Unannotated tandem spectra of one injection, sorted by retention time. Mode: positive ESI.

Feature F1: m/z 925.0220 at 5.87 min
moz = [321.9332, 565.9618, 677.9713, 678.9885, 789.9862, 922.0108, 923.0079]
relInt = [5, 5, 12, 4, 10, 100, 34]

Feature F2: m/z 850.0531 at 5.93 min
moz = [145.0972, 176.0045, 224.0758, 269.0409, 410.7315, 431.9495, 485.5316, 580.7383, 807.9957, 809.0045]
relInt = [25, 25, 24, 23, 23, 24, 44, 28, 100, 35]

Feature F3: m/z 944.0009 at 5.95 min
moz = [314.9138, 361.1547, 368.8890, 391.8898, 698.6730, 756.4478, 771.6094, 825.1677, 932.0643, 943.9915]
relInt = [35, 35, 37, 39, 35, 34, 35, 42, 44, 100]

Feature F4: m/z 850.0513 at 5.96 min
moz = [318.0832, 431.9492, 433.0502, 439.7984, 488.1753, 584.0284, 695.9977, 758.9131, 808.0022, 808.1447]
relInt = [43, 43, 40, 40, 40, 43, 40, 43, 100, 39]

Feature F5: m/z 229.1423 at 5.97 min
moz = [100.9338, 118.9211, 118.9362, 134.0157, 135.9396, 158.9763, 179.9127, 210.1245, 216.9356]
relInt = [100, 40, 54, 43, 39, 36, 72, 38, 61]

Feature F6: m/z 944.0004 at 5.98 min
moz = [292.8853, 334.0821, 513.4498, 525.9725, 537.4734, 682.7403, 843.6104, 859.5182, 892.1245, 943.9920]
relInt = [46, 53, 44, 45, 53, 38, 55, 38, 44, 100]

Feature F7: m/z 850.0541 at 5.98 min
moz = [287.9943, 507.2222, 562.2304, 563.9464, 600.9743, 611.0969, 675.9601, 693.1442, 740.5750, 807.9861]
relInt = [25, 25, 27, 28, 38, 25, 40, 24, 25, 100]

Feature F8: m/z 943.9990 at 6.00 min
moz = [119.0144, 409.0673, 460.9754, 472.7929, 667.8606, 677.9955, 710.3478, 723.2429, 868.8857, 943.9987]
relInt = [55, 35, 39, 31, 31, 30, 33, 36, 34, 100]

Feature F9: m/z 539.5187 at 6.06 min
moz = [178.0196, 236.9565, 238.9644, 277.7217, 284.9726, 285.9713, 297.8898, 343.8990, 390.7716, 395.4839]
relInt = [46, 40, 40, 39, 48, 40, 50, 62, 40, 100]

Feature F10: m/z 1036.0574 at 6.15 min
moz = [115.0373, 201.0528, 363.0523, 376.1107, 452.9218, 527.0233, 823.7336, 870.7292, 943.9684, 944.9711]
relInt = [80, 40, 44, 46, 40, 47, 38, 48, 100, 61]

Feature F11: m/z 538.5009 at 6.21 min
moz = [95.0121, 214.9412, 326.0912, 331.1351, 360.8072, 379.0850, 404.4835, 404.9920, 413.9205, 479.1023]
relInt = [100, 59, 47, 44, 51, 47, 42, 49, 43, 44]

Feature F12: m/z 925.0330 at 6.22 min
moz = [321.9271, 453.9355, 545.9530, 565.9665, 566.9559, 657.9630, 677.9763, 789.9966, 922.0113, 923.0157]
relInt = [4, 6, 5, 8, 4, 4, 8, 15, 100, 37]

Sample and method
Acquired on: impact
Sample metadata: run type: blank
Project: Psychotria Plant Extracts
MassIVE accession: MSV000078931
